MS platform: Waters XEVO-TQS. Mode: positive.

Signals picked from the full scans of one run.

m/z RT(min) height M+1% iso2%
717.733 7.02 1.3e8 - -
806.270 7.02 1.2e8 - -
717.797 7.02 1.2e8 - -
806.206 7.02 1.2e8 - -
762.482 7.02 8.9e7 - -
656.850 7.12 5.8e7 - -
146.489 7.12 5.7e7 - -
654.545 7.12 5.2e7 - -
654.674 7.12 5.2e7 - -
654.610 7.12 5.2e7 - -
656.914 7.15 7.0e7 - -
656.978 7.15 6.1e7 - -
656.786 7.15 5.9e7 - -
657.106 7.15 5.9e7 - -
656.722 7.15 5.9e7 - -
656.530 7.15 5.9e7 - -
656.658 7.15 5.6e7 - -
657.042 7.15 5.5e7 - -
656.466 7.15 5.5e7 - -
656.594 7.15 5.4e7 - -
252.019 7.26 1.3e8 - -
766.451 7.26 1.3e8 - -
766.387 7.26 1.3e8 - -
766.323 7.26 1.3e8 - -
766.579 7.26 1.3e8 - -
766.259 7.26 1.3e8 - -
766.515 7.26 1.3e8 - -
251.891 7.26 1.3e8 - -
251.827 7.26 1.3e8 - -
766.131 7.26 1.3e8 - -
766.195 7.26 1.3e8 - -
251.955 7.26 1.3e8 - -
252.147 7.26 1.2e8 - -
252.083 7.26 1.2e8 - -
251.699 7.26 1.2e8 - -
766.643 7.26 1.2e8 - -
251.763 7.26 1.2e8 - -
766.707 7.26 1.1e8 - -
766.067 7.26 1.1e8 - -
766.003 7.26 1.0e8 - -
766.899 7.26 9.6e7 - -
766.771 7.26 9.2e7 - -
766.835 7.26 8.9e7 - -
767.091 7.26 8.7e7 - -
767.027 7.26 8.6e7 - -
767.155 7.26 8.6e7 - -
765.939 7.26 8.6e7 - -
766.963 7.26 8.5e7 - -
767.283 7.26 8.3e7 - -
767.219 7.26 7.9e7 - -
767.347 7.26 7.6e7 - -
767.411 7.26 7.3e7 - -
767.539 7.26 6.9e7 - -
767.475 7.26 6.6e7 - -
767.603 7.26 6.3e7 - -
363.368 7.26 5.7e7 - -
767.667 7.26 5.7e7 - -
767.795 7.26 5.5e7 - -
279.169 7.26 5.2e7 - -
278.913 7.29 5.7e7 - -
358.310 7.36 6.4e7 - -
279.041 7.36 5.3e7 - -
279.233 7.36 4.7e7 - -
781.623 7.43 8.5e7 - -
781.943 7.43 7.5e7 - -
781.687 7.43 7.4e7 - -
808.895 7.43 7.1e7 - -
672.215 7.46 6.3e7 - -
672.343 7.46 6.2e7 - -
672.535 7.46 5.9e7 - -
672.151 7.46 5.8e7 - -
628.489 7.49 8.2e7 - -
628.553 7.49 8.0e7 - -
628.617 7.49 7.5e7 - -
628.681 7.49 7.1e7 - -
767.923 7.56 1.3e8 - -
767.859 7.56 9.2e7 - -
769.844 7.56 6.9e7 - -
770.036 7.56 5.7e7 - -
781.623 7.66 1.3e8 - -
781.687 7.66 1.3e8 - -
781.879 7.66 1.1e8 - -
757.744 7.66 7.6e7 - -
767.411 7.66 6.6e7 - -
627.401 7.66 6.5e7 - -
809.151 7.70 1.3e8 - -
809.215 7.70 1.3e8 - -
809.023 7.70 1.3e8 - -
809.343 7.70 1.3e8 - -
809.279 7.70 1.3e8 - -
808.895 7.70 1.3e8 - -
808.959 7.70 1.3e8 - -
809.087 7.70 1.3e8 - -
809.407 7.70 1.3e8 - -
809.471 7.70 1.3e8 - -
809.535 7.70 1.2e8 - -
809.599 7.70 1.1e8 - -
809.663 7.70 1.0e8 - -
809.727 7.70 9.2e7 - -
362.407 7.77 6.4e7 - -
717.541 7.80 1.3e8 - -
742.380 7.80 1.1e8 - -
717.797 7.80 1.1e8 - -
742.444 7.80 1.1e8 - -
742.252 7.80 1.1e8 - -
742.508 7.80 1.0e8 - -
742.316 7.80 1.0e8 - -
575.224 7.80 1.0e8 - -
742.572 7.80 9.5e7 - -
742.124 7.80 9.4e7 - -
742.188 7.80 9.1e7 - -
742.636 7.80 8.5e7 - -
741.996 7.80 8.0e7 - -
742.700 7.80 7.9e7 - -
742.060 7.80 7.8e7 - -
742.764 7.80 6.8e7 - -
718.181 7.80 6.5e7 - -
742.956 7.80 6.1e7 - -
717.605 7.83 1.3e8 - -
717.669 7.83 1.2e8 - -
717.733 7.83 1.1e8 - -
575.416 7.83 1.1e8 - -
575.480 7.83 1.1e8 - -
575.544 7.83 1.1e8 - -
575.352 7.83 1.0e8 - -
575.608 7.83 1.0e8 - -
575.160 7.83 9.7e7 - -
575.288 7.83 9.4e7 - -
575.672 7.83 8.9e7 - -
575.096 7.83 8.7e7 - -
717.861 7.83 8.6e7 - -
575.736 7.83 8.6e7 - -
717.925 7.83 8.4e7 - -
575.032 7.83 8.0e7 - -
718.053 7.83 7.6e7 - -
717.989 7.83 7.2e7 - -
718.117 7.83 7.0e7 - -
575.800 7.83 7.0e7 - -
742.828 7.83 6.8e7 - -
575.864 7.83 6.8e7 - -
574.968 7.83 6.8e7 - -
742.892 7.83 6.3e7 - -
715.812 7.87 8.1e7 - -
809.919 8.11 1.3e8 - -
789.177 8.11 1.3e8 - -
811.712 8.11 1.3e8 - -
783.800 8.11 1.3e8 - -
796.347 8.11 1.2e8 - -
789.305 8.11 1.2e8 - -
796.475 8.11 1.2e8 - -
807.871 8.11 1.1e8 - -
796.603 8.11 1.1e8 - -
796.539 8.11 1.1e8 - -
796.411 8.11 1.1e8 - -
796.219 8.11 1.0e8 - -
782.840 8.11 9.9e7 - -
796.091 8.11 9.6e7 - -
796.155 8.11 9.5e7 - -
796.668 8.11 9.1e7 - -
796.732 8.11 8.9e7 - -
789.561 8.11 8.6e7 - -
796.027 8.11 8.4e7 - -
789.625 8.11 8.4e7 - -
762.738 8.11 8.3e7 - -
796.924 8.11 7.7e7 - -
796.795 8.11 7.4e7 - -
797.180 8.11 7.2e7 - -
814.337 8.11 7.2e7 - -
796.988 8.11 7.0e7 - -
797.116 8.11 7.0e7 - -
789.754 8.11 6.3e7 - -
788.985 8.14 1.3e8 - -
807.166 8.14 1.3e8 - -
807.230 8.14 1.3e8 - -
762.162 8.14 1.3e8 - -
807.103 8.14 1.3e8 - -
807.038 8.14 1.3e8 - -
807.295 8.14 1.3e8 - -
806.910 8.14 1.3e8 - -
789.113 8.14 1.3e8 - -
806.974 8.14 1.3e8 - -
762.226 8.14 1.3e8 - -
806.846 8.14 1.3e8 - -
807.359 8.14 1.3e8 - -
762.290 8.14 1.3e8 - -
805.950 8.14 1.3e8 - -
762.354 8.14 1.3e8 - -
807.423 8.14 1.3e8 - -
807.487 8.14 1.2e8 - -
762.418 8.14 1.2e8 - -
789.241 8.14 1.2e8 - -
762.482 8.14 1.2e8 - -
789.369 8.14 1.1e8 - -
811.776 8.14 1.1e8 - -
734.442 8.14 1.0e8 - -
789.433 8.14 1.0e8 - -
796.283 8.14 1.0e8 - -
762.546 8.14 1.0e8 - -
762.610 8.14 1.0e8 - -
789.497 8.14 9.5e7 - -
734.186 8.14 9.0e7 - -
734.698 8.14 8.5e7 - -
734.121 8.14 8.5e7 - -
734.057 8.14 7.8e7 - -
789.690 8.14 7.2e7 - -
734.826 8.14 7.2e7 - -
734.378 8.17 1.0e8 - -
734.506 8.17 1.0e8 - -
734.313 8.17 1.0e8 - -
734.570 8.17 1.0e8 - -
734.250 8.17 9.8e7 - -
734.634 8.17 9.7e7 - -
762.674 8.17 8.8e7 - -
734.762 8.17 7.5e7 - -
762.802 8.17 7.1e7 - -
627.465 8.17 6.4e7 - -
769.012 8.21 1.3e8 - -
769.460 8.28 1.2e8 - -
769.524 8.28 1.2e8 - -
769.588 8.28 1.1e8 - -
769.652 8.28 1.0e8 - -
769.716 8.28 9.4e7 - -
769.780 8.28 7.5e7 - -
780.919 8.31 1.3e8 - -
780.023 8.31 1.3e8 - -
780.855 8.31 1.3e8 - -
780.983 8.31 1.3e8 - -
781.175 8.31 1.3e8 - -
781.367 8.31 1.3e8 - -
781.111 8.31 1.3e8 - -
781.239 8.31 1.3e8 - -
781.047 8.31 1.3e8 - -
781.303 8.31 1.3e8 - -
769.332 8.31 1.3e8 - -
779.959 8.31 1.3e8 - -
781.495 8.31 1.3e8 - -
781.431 8.31 1.3e8 - -
769.396 8.31 1.3e8 - -
781.559 8.31 1.2e8 - -
781.623 8.31 1.2e8 - -
781.879 8.31 1.0e8 - -
781.751 8.31 9.3e7 - -
779.895 8.31 9.1e7 - -
756.272 8.34 1.0e8 - -
742.380 8.34 7.9e7 - -
742.444 8.34 7.9e7 - -
837.447 8.38 1.2e8 - -
833.798 8.38 1.1e8 - -
756.336 8.38 1.1e8 - -
837.511 8.38 1.1e8 - -
756.464 8.38 1.1e8 - -
756.528 8.38 1.0e8 - -
756.208 8.38 1.0e8 - -
756.144 8.38 9.0e7 - -
756.080 8.38 8.9e7 - -
837.703 8.38 8.0e7 - -
756.720 8.38 7.8e7 - -
790.714 8.41 1.3e8 - -
790.074 8.41 1.3e8 - -
790.138 8.41 1.3e8 - -
790.010 8.41 1.3e8 - -
790.778 8.41 1.2e8 - -
790.842 8.41 1.1e8 - -
789.946 8.41 1.1e8 - -
756.400 8.41 1.0e8 - -
791.034 8.41 1.0e8 - -
791.290 8.41 1.0e8 - -
790.970 8.41 1.0e8 - -
791.226 8.41 1.0e8 - -
790.906 8.41 9.9e7 - -
791.162 8.41 9.8e7 - -
756.592 8.41 9.6e7 - -
756.656 8.41 9.6e7 - -
791.098 8.41 9.5e7 - -
837.575 8.41 9.3e7 - -
837.639 8.41 8.6e7 - -
791.354 8.41 8.6e7 - -
756.016 8.41 8.1e7 - -
791.802 8.48 8.7e7 - -
144.504 8.48 8.4e7 - -
794.491 8.55 1.3e8 - -
651.473 8.55 1.3e8 - -
794.427 8.55 1.3e8 - -
782.776 8.55 1.3e8 - -
651.345 8.55 1.3e8 - -
651.537 8.55 1.3e8 - -
651.280 8.55 1.3e8 - -
651.409 8.55 1.3e8 - -
651.601 8.55 1.3e8 - -
651.152 8.55 1.3e8 - -
782.007 8.55 1.3e8 - -
651.216 8.55 1.3e8 - -
794.555 8.55 1.3e8 - -
794.619 8.55 1.3e8 - -
783.032 8.55 1.3e8 - -
783.096 8.55 1.3e8 - -
782.840 8.55 1.2e8 - -
782.968 8.55 1.2e8 - -
781.943 8.55 1.2e8 - -
783.160 8.55 1.2e8 - -
651.665 8.55 1.2e8 - -
651.088 8.55 1.2e8 - -
782.904 8.55 1.2e8 - -
783.224 8.55 1.2e8 - -
651.729 8.55 1.2e8 - -
794.683 8.55 1.2e8 - -
783.288 8.55 1.1e8 - -
794.747 8.55 1.0e8 - -
651.024 8.55 1.0e8 - -
815.105 8.55 9.7e7 - -
815.233 8.55 9.6e7 - -
651.857 8.55 9.5e7 - -
783.800 8.55 9.2e7 - -
794.811 8.55 8.6e7 - -
815.361 8.55 8.2e7 - -
744.877 8.58 1.3e8 - -
744.941 8.58 1.3e8 - -
745.261 8.58 1.3e8 - -
745.069 8.58 1.3e8 - -
745.453 8.58 1.3e8 - -
745.389 8.58 1.3e8 - -
745.517 8.58 1.3e8 - -
745.197 8.58 1.3e8 - -
814.849 8.58 1.3e8 - -
745.581 8.58 1.2e8 - -
743.916 8.58 1.2e8 - -
814.913 8.58 1.1e8 - -
745.645 8.58 1.1e8 - -
651.793 8.58 1.0e8 - -
745.709 8.58 1.0e8 - -
815.041 8.58 9.7e7 - -
815.169 8.58 9.3e7 - -
651.921 8.58 9.0e7 - -
815.297 8.58 9.0e7 - -
746.029 8.62 1.3e8 - -
745.005 8.62 1.3e8 - -
745.325 8.62 1.3e8 - -
746.733 8.62 1.3e8 - -
745.965 8.62 1.3e8 - -
746.861 8.62 1.1e8 - -
746.989 8.62 1.1e8 - -
745.901 8.62 1.1e8 - -
746.797 8.65 1.2e8 - -
746.925 8.65 1.1e8 - -
747.117 8.65 1.0e8 - -
747.309 8.65 9.4e7 - -
745.133 8.68 1.3e8 - -
805.822 8.68 1.3e8 - -
808.895 8.72 1.3e8 - -
808.959 8.72 1.3e8 - -
771.892 8.72 1.2e8 - -
773.877 8.75 1.3e8 - -
774.005 8.75 1.3e8 - -
773.941 8.75 1.3e8 - -
774.133 8.75 1.3e8 - -
774.069 8.75 1.3e8 - -
774.197 8.75 1.3e8 - -
774.261 8.75 1.2e8 - -
774.325 8.75 1.2e8 - -
774.389 8.75 1.1e8 - -
832.005 8.75 1.1e8 - -
774.517 8.75 1.1e8 - -
774.453 8.75 1.1e8 - -
774.645 8.75 9.4e7 - -
832.838 8.79 1.1e8 - -
832.646 8.82 1.3e8 - -
837.383 8.82 1.3e8 - -
832.710 8.82 1.3e8 - -
832.069 8.82 1.3e8 - -
837.575 8.82 1.3e8 - -
832.774 8.82 1.2e8 - -
837.639 8.82 1.2e8 - -
833.030 8.82 1.2e8 - -
833.158 8.82 1.1e8 - -
833.222 8.82 1.1e8 - -
837.703 8.82 1.1e8 - -
837.767 8.82 1.1e8 - -
832.902 8.82 1.1e8 - -
833.286 8.82 1.1e8 - -
833.350 8.82 1.0e8 - -
832.966 8.82 1.0e8 - -
833.414 8.82 1.0e8 - -
833.094 8.82 1.0e8 - -
833.542 8.82 9.4e7 - -
809.791 8.85 1.1e8 - -
833.478 8.85 1.0e8 - -
848.458 8.89 1.0e8 - -
848.522 8.89 9.9e7 - -
848.394 8.89 9.8e7 - -
848.586 8.89 9.6e7 - -
848.330 8.89 9.3e7 - -
848.650 8.89 9.2e7 - -
848.266 8.89 8.8e7 - -
848.202 8.89 8.6e7 - -
774.709 8.99 5.9e7 - -
763.314 9.13 1.3e8 - -
735.850 9.13 1.3e8 - -
781.879 9.13 1.2e8 - -
763.442 9.13 1.2e8 - -
763.506 9.13 1.1e8 - -
